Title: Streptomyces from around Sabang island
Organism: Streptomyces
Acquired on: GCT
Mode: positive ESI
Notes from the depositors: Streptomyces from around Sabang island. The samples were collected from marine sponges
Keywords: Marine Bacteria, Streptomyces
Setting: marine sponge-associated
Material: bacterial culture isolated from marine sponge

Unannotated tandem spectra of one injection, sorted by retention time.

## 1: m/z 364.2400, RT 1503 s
91.0486 38
95.0773 55
105.0320 140
106.0674 34
112.0195 61
116.0505 83
120.0447 72
126.0360 240
127.0416 228
129.0629 33
146.0607 77
152.9877 47
259.1014 67
277.1136 201
285.1472 50
287.1276 71
288.1092 37
293.2148 38
295.1226 61
305.1387 60
307.2081 34
331.1851 53
332.1963 37
333.2020 999
334.2044 122
335.2077 34
346.2095 39
362.3120 90

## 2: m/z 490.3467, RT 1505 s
100.0719 999
101.0621 86
118.0855 81
119.0787 28
120.0458 34
136.0361 63
301.1350 21
337.2554 30
353.2156 30
355.2584 39
414.1889 31
454.3300 43
456.3438 72
465.1579 23
472.3389 272
473.3390 87
474.3513 79
488.2212 60
488.3029 69
490.3464 778

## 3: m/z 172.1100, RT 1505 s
62.9189 68
95.0807 447
96.0396 999
96.0974 159
106.0625 257
109.1215 288
113.0315 356
117.0554 363
118.0716 151
126.0212 68
132.0812 492
133.0824 303
137.8522 45
157.0480 83

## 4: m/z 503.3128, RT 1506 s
91.0512 8
92.0470 10
106.0621 60
107.0777 11
120.0456 21
132.0794 19
147.0845 11
148.0851 11
263.1615 18
265.1758 9
272.1504 9
283.1568 8
287.0650 12
301.0830 14
324.1449 11
331.2104 9
336.1784 10
360.2341 10
369.2787 14
373.2455 14
425.7876 8
427.2252 11
461.2669 16
484.2513 9
490.3638 8
492.2552 16
501.2772 32
503.3183 999

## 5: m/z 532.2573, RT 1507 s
102.0868 250
120.0454 284
121.0939 133
144.0471 485
277.1613 231
291.1484 157
307.2027 136
317.2114 140
318.2064 190
331.2073 278
332.2137 196
333.1980 170
347.1511 510
348.1652 197
353.2069 176
355.1934 999
362.1774 514
367.1955 165
369.2189 225
371.2536 148
377.2083 143
428.2050 152
498.2451 205
513.3792 880
514.3649 354
515.3748 149
529.2990 591
530.3115 718

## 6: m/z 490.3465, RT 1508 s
100.0718 999
101.0643 83
105.0676 21
118.0849 69
119.0846 23
337.2508 20
355.2628 24
412.2807 38
454.3254 21
456.3427 48
472.3402 218
473.3434 55
474.3459 29
488.3209 24
490.3508 629

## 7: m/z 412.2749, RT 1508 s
100.0708 33
100.9988 11
105.0686 15
106.0592 15
107.0851 7
109.0995 10
119.0756 20
121.0902 17
134.0914 10
144.0836 8
279.2079 7
283.1301 10
318.2509 7
319.1299 7
333.2005 131
334.2070 33
335.2126 119
336.2076 42
337.2011 7
367.1906 8
369.1813 10
381.1794 7
385.1776 7
387.1904 8
393.2741 8
395.2756 9
410.2256 8
412.2804 999

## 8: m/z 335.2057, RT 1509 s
105.0637 110
106.0611 305
107.0547 109
117.0611 42
118.0652 83
120.0532 51
132.0990 50
134.0909 181
135.0770 137
136.0835 40
143.0750 46
144.0748 71
158.0976 65
162.0925 42
273.2092 49
275.1571 42
276.1118 55
279.1708 54
281.2230 94
289.1167 40
290.1477 62
299.2334 65
301.2269 65
303.1731 72
305.1850 87
317.2164 94
319.1755 81
333.2043 999

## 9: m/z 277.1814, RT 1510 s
91.0480 270
95.0824 160
96.0821 112
97.0653 78
98.0513 75
104.9986 67
105.0400 61
107.0717 70
109.1019 104
113.0915 62
117.0749 86
118.0673 144
121.0515 115
123.0759 70
124.0709 999
129.0914 74
130.0608 126
131.0953 62
134.1017 62
135.0817 69
140.0379 72
146.0513 75
153.0639 69
166.0682 75
168.0705 105
169.9464 66
174.9777 78
275.1871 208

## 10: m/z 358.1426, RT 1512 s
95.0759 75
105.0644 137
109.1206 81
115.0405 77
116.0132 151
117.0586 125
121.0342 75
122.0538 218
131.0914 89
137.0527 112
278.1757 172
279.1593 999
280.1595 236
281.1725 359
283.1810 114
297.0444 125
297.1475 85
298.1392 84
299.1210 120
303.2252 82
305.1552 97
321.2358 78
328.1346 139
329.1754 76
331.1247 92
333.2039 97
339.1985 92
356.2135 398

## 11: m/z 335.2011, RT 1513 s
91.0495 97
95.0839 148
105.0703 176
106.0635 184
107.0701 156
109.0998 159
115.0547 135
119.0812 97
123.1213 105
131.0829 97
134.0976 76
135.0901 113
144.0877 71
162.0927 78
257.1474 89
258.1375 94
264.1814 75
270.2038 322
271.2097 79
279.2333 356
280.2377 82
281.2348 149
290.1157 92
299.2285 72
315.1918 84
317.2247 166
319.2177 128
333.2026 999

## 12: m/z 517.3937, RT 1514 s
95.0798 22
107.0869 14
120.0454 38
128.1041 77
136.0390 40
145.1318 36
301.1327 13
309.2043 12
325.1711 13
346.1984 12
347.2568 17
357.1254 12
437.2179 18
446.2123 15
472.2435 19
483.3823 13
485.1588 12
487.2571 17
488.2695 30
489.2841 17
499.3847 98
500.3833 31
501.3824 20
502.2853 26
503.2883 26
514.3246 12
515.2881 86
517.3970 999

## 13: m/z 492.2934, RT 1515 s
100.0725 496
118.0727 89
119.0831 90
120.0428 232
132.0807 200
144.0717 116
146.0600 412
174.1333 153
279.1508 100
281.1133 339
289.1283 181
301.1629 205
316.1951 78
319.1800 999
320.1780 111
331.2177 430
347.2455 498
348.2502 154
355.2509 124
357.1469 122
412.2737 94
413.2652 331
459.2690 88
465.1678 112
472.3387 150
490.2184 123
490.3431 456
492.2992 797

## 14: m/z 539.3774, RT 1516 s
108.0425 61
120.0434 59
126.0570 42
135.0533 34
136.0383 858
137.0420 85
146.0311 54
154.0505 147
164.0347 62
165.0317 37
237.0819 90
265.0819 999
266.0904 119
267.0909 39
283.1176 39
343.1868 35
363.2312 74
366.1847 75
369.1943 37
378.1968 69
405.1637 48
423.1557 36
463.2393 35
465.1613 92
507.1599 41
510.2766 67
537.2849 109
539.3765 494

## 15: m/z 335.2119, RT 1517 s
95.0776 220
101.9485 127
109.0964 99
117.0659 103
119.0851 124
120.0365 93
121.1007 118
123.1127 104
135.0761 94
257.1464 118
259.1711 102
270.2067 184
295.2201 130
299.2184 132
303.1830 100
317.2207 133
318.2109 203
319.2081 137
333.2072 999

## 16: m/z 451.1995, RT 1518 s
106.0252 26
108.0427 362
109.0469 31
113.0584 55
120.0412 43
124.0383 25
126.0538 209
135.0535 102
136.0386 999
137.0432 64
146.0601 34
154.0496 120
237.0891 71
371.2280 30
373.2032 23
449.2648 56

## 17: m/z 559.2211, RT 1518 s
107.0796 247
120.0559 277
265.0214 316
276.1237 247
287.0606 601
291.1953 389
303.0118 320
305.1814 267
330.1609 393
333.1772 338
346.1711 247
351.2110 400
354.2787 283
367.1740 338
369.1948 261
371.2468 252
378.1866 489
381.2040 295
383.2405 999
387.2228 300
396.2009 743
399.2227 249
482.2445 670
483.3030 368
484.2635 252
541.2275 316
556.3506 617
557.3062 885

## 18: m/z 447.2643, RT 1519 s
105.0723 35
107.0798 46
120.0374 51
126.0520 32
131.0837 34
136.0442 54
174.1266 42
272.2012 105
343.1729 70
347.2420 33
351.2112 43
365.3145 31
367.1781 55
369.1875 78
370.1988 34
371.2452 89
381.2707 39
385.1917 72
387.2585 154
388.2985 41
389.2144 40
405.1579 32
413.2976 100
427.2595 42
429.2604 36
430.2902 61
445.2712 333
447.2671 999

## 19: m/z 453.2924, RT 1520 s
102.0580 5
108.0441 63
119.0780 5
120.0411 12
126.0508 44
135.0498 7
136.0389 144
137.0453 10
146.0553 9
154.0472 16
237.0787 10
436.2675 5
437.3362 5
451.2781 18
453.2968 999

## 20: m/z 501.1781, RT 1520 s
107.0813 71
108.0497 102
120.0521 57
133.0969 57
136.0390 62
186.0158 93
272.1911 54
287.0652 999
288.0638 175
289.1414 75
335.2300 83
336.1404 85
338.1637 839
339.1686 219
345.2167 81
371.3156 57
380.2945 86
398.3024 65
423.1846 71
441.2297 79
444.2922 98
467.3200 55
473.2797 75
482.2537 57
498.3133 157
499.1732 171
499.3070 297
499.5222 58

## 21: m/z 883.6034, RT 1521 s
453.2986 817
454.2995 999
455.3005 325
456.2989 34
457.2008 26

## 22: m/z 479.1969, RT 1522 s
108.0457 175
109.0986 29
120.0465 45
126.0543 140
135.0590 35
136.0383 999
137.0394 58
146.0324 47
154.0492 117
164.0348 75
191.0860 21
237.0870 60
265.0807 699
266.0854 87
267.0946 36
450.1822 23
459.3188 20
476.3358 24
477.3079 143

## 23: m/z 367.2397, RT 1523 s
105.0667 27
117.0703 20
120.0425 41
134.0652 24
289.1730 21
291.1841 32
333.2035 232
334.2065 48
335.2175 999
336.2211 197
365.2319 69
367.2431 275

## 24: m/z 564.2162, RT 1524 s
91.0493 176
107.0823 145
116.0511 670
120.0421 357
132.0774 270
158.0621 152
172.1153 387
174.1290 276
253.1590 156
291.1989 145
303.0680 172
307.1848 257
309.2099 146
331.2064 166
333.1574 161
347.2470 262
352.2233 141
353.2256 188
357.1396 296
371.2316 229
383.0695 186
389.2365 150
414.2156 174
430.2947 143
488.2800 341
535.3153 151
561.3545 999
562.3385 744

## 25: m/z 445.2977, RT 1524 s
100.9999 11
105.0617 7
108.0891 6
120.0616 8
132.0869 6
265.1716 6
272.2068 6
284.1980 6
299.1901 7
302.2226 8
315.2151 7
337.2641 11
341.1967 8
345.2217 6
365.1944 6
367.1732 18
369.1861 16
386.1940 7
387.2738 12
405.1705 10
412.2823 19
413.2752 8
425.2949 11
426.2827 7
427.2539 10
429.2782 6
443.2649 68
445.3003 999

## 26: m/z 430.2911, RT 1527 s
93.0598 216
105.0685 269
271.1171 159
299.2363 159
306.1688 433
318.1676 489
337.2509 442
351.2084 807
352.2013 211
353.2326 599
354.2159 206
355.2132 177
361.2287 516
362.2223 949
363.2422 318
369.1927 644
370.2011 290
371.2189 179
372.0927 226
383.2133 202
401.2140 256
403.1393 184
411.2999 290
412.2835 999
413.3011 350
414.2827 164
423.1640 206
428.2777 898

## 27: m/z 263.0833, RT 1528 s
99.0275 36
105.0779 30
113.0266 43
114.0300 63
115.0542 76
116.0507 33
126.0337 26
129.0634 21
140.0506 999
141.0496 60
149.1044 31
166.0582 28
167.0616 281
185.0774 97
261.1382 56

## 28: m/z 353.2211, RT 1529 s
96.0752 33
120.0420 24
135.0794 24
139.1398 31
274.0969 51
275.1646 31
277.1766 57
321.2093 26
333.2030 38
335.2159 556
336.2253 110
337.2386 35
351.0638 22
351.2152 999

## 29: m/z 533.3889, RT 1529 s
102.0893 176
103.0882 10
119.1156 9
120.0447 8
136.0378 31
144.1012 13
147.1171 5
155.0813 5
159.1182 7
161.1311 6
265.0846 12
271.1931 12
347.2392 5
456.3365 7
473.3737 9
474.3729 9
491.3801 50
492.3828 19
499.3924 9
504.2573 11
515.3778 98
515.5663 6
516.3860 29
517.3891 15
530.3099 6
531.3204 26
533.3934 999

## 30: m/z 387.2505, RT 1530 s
97.0606 27
105.0678 104
107.0823 32
119.0812 37
129.0686 37
131.0816 52
136.9747 88
143.0842 31
154.9878 72
155.0828 33
156.0865 31
157.0982 27
172.9975 87
275.1679 26
293.1885 74
307.1855 30
308.9736 293
309.9691 38
311.1982 258
312.2021 71
326.9832 56
333.2237 75
334.2157 36
351.2286 165
369.2454 999
370.2473 282
371.2558 57
387.2504 240
